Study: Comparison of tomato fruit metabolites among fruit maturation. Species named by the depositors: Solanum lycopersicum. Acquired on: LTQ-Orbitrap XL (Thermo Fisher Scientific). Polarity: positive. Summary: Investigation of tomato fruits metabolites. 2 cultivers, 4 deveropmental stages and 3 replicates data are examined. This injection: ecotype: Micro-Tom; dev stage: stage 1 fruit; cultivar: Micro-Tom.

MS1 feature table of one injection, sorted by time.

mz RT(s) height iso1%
102.091 26 5.1e5 -
121.122 26 4.7e5 -
141.959 26 3.1e5 -
102.091 34 3.9e5 -
110.009 42 2.6e7 4
128.019 42 3.5e6 4
239.967 42 1.7e6 -
146.165 42 1.6e6 8
382.928 42 1.2e6 -
423.955 42 9.4e5 45
268.948 42 9.0e5 -
384.926 42 6.5e5 -
383.929 42 5.1e5 -
496.908 42 5.0e5 -
309.974 42 4.7e5 -
258.997 42 4.0e5 -
270.945 42 3.6e5 -
337.969 42 3.5e5 31
410.923 42 3.3e5 -
498.906 42 3.1e5 -
269.949 42 3.0e5 -
151.035 43 3.6e7 5
110.009 43 3.0e7 4
170.066 43 1.5e7 6
223.989 43 1.3e7 25
265.016 43 4.9e6 25
152.036 43 4.5e6 10
111.009 43 3.8e6 7
156.014 43 3.5e6 5
129.040 43 3.3e6 4
284.046 43 3.0e6 22
242.000 43 2.6e6 27
243.020 43 2.1e6 22
125.986 43 1.9e6 -
171.067 43 1.8e6 12
169.046 43 1.3e6 6
123.040 43 1.2e6 14
167.013 43 1.2e6 -
200.973 43 1.2e6 -
182.962 43 1.1e6 -
189.097 43 8.7e5 10
147.050 43 7.3e5 14
175.045 43 6.5e5 10
114.988 43 6.2e5 10
261.031 43 6.0e5 23
129.020 43 5.3e5 -
105.003 43 5.1e5 13
132.998 43 5.1e5 17
130.040 43 4.9e5 -
198.940 43 4.9e5 -
157.015 43 4.4e5 -
102.034 43 3.9e5 -
202.971 43 3.9e5 -
303.077 43 3.9e5 19
201.974 43 3.5e5 -
184.960 43 3.3e5 -
197.041 43 3.2e5 -
188.077 43 3.2e5 -
218.984 43 2.9e5 -
147.113 45 1.7e6 -
130.086 45 4.5e5 -
156.077 46 3.7e5 -
212.852 47 2.7e6 -
174.896 47 2.0e6 -
189.160 47 1.1e6 -
214.850 47 4.8e5 -
164.074 47 4.5e5 -
176.894 47 3.2e5 -
206.886 49 4.4e6 -
209.957 49 7.1e5 -
394.981 49 5.1e5 -
256.982 50 3.0e6 -
222.988 50 2.9e6 -
302.988 50 1.8e6 -
296.066 50 7.0e5 -
224.986 50 4.5e5 -
219.027 51 3.6e7 6
147.076 51 2.6e6 -
167.022 51 9.2e5 -
203.053 51 8.0e5 -
175.119 51 7.5e5 -
142.027 51 7.2e5 -
105.110 51 5.2e5 -
265.112 51 3.9e5 -
104.072 53 5.3e5 -
399.144 53 3.6e5 -
517.012 53 3.4e5 -
192.055 53 3.3e5 -
323.074 53 3.2e5 -
201.016 53 3.1e5 -
859.129 53 3.0e5 -
381.079 54 4.2e7 14
138.055 54 1.1e7 7
723.196 54 3.0e6 27
446.187 54 2.8e6 17
286.092 54 1.5e6 12
365.105 54 5.6e5 11
161.092 54 5.5e5 -
160.097 54 5.5e5 -
490.177 54 5.4e5 -
266.123 54 5.4e5 -
489.193 54 4.8e5 -
249.037 54 4.6e5 -
351.069 54 3.4e5 -
147.076 55 9.8e6 6
148.060 55 2.1e6 6
105.074 55 1.1e6 -
476.161 55 8.7e5 18
244.093 55 8.3e5 -
189.123 55 7.3e5 -
460.202 55 7.0e5 -
256.082 55 6.5e5 -
915.223 55 6.4e5 30
116.071 55 5.9e5 -
112.051 55 5.2e5 -
258.110 55 4.3e5 -
124.039 55 4.3e5 -
332.134 55 4.2e5 -
543.132 55 4.2e5 20
205.118 55 3.6e5 -
131.118 55 3.3e5 -
276.119 55 3.0e5 -
308.091 56 7.6e6 11
130.050 56 3.7e6 6
325.113 56 1.5e6 13
361.053 56 1.3e6 16
573.106 56 9.0e5 18
163.060 56 8.9e5 5
145.050 56 8.4e5 -
127.039 56 8.4e5 -
130.086 56 7.9e5 -
120.066 56 6.5e5 -
348.070 56 4.5e5 -
310.113 56 4.3e5 -
176.092 56 4.0e5 -
184.073 56 3.7e5 -
339.155 56 3.4e5 -
377.048 56 3.4e5 -
162.076 56 3.0e5 -
179.049 56 2.9e5 -
230.990 57 3.5e7 7
147.076 57 9.3e6 6
118.086 57 5.9e6 7
130.050 57 3.7e6 5
210.061 57 2.6e6 -
134.045 57 1.9e6 5
215.016 57 8.1e5 7
175.024 57 6.9e5 -
133.061 57 4.8e5 -
102.055 57 3.5e5 -
106.050 57 3.0e5 -
182.081 58 1.2e7 10
165.055 58 2.0e6 9
136.076 58 6.8e5 -
423.017 58 6.6e5 14
524.197 58 5.6e5 22
374.108 58 4.2e5 16
121.065 58 3.5e5 -
147.076 60 7.7e6 7
460.973 60 1.2e6 12
268.946 60 9.1e5 5
407.031 60 4.8e5 13
138.091 60 3.3e5 -
611.062 61 8.1e5 25
587.094 61 6.3e5 26
557.120 61 5.6e5 20
395.067 61 4.3e5 -
198.097 62 8.4e5 -
180.087 62 6.6e5 6
132.102 63 1.4e6 -
132.102 65 4.3e6 -
360.150 65 3.1e6 13
343.123 65 9.3e5 14
132.102 68 4.1e6 -
235.180 73 1.3e6 -
340.124 73 1.0e6 12
132.102 74 2.1e6 -
177.039 74 9.1e5 6
193.034 77 7.3e6 10
121.122 77 5.0e5 -
238.092 77 3.2e5 -
210.061 78 2.5e7 7
308.091 78 1.5e7 11
175.024 78 6.7e6 7
150.058 78 1.3e6 -
147.029 78 1.1e6 -
129.018 78 9.5e5 5
162.076 78 8.1e5 9
348.070 78 7.9e5 -
179.049 78 6.1e5 -
157.013 78 5.6e5 -
324.049 78 5.5e5 7
402.088 78 3.8e5 -
385.061 78 3.4e5 -
332.134 78 3.2e5 -
356.119 78 3.0e5 -
193.034 79 1.2e7 6
307.083 79 3.7e5 -
188.092 79 3.6e5 -
308.021 81 3.3e5 -
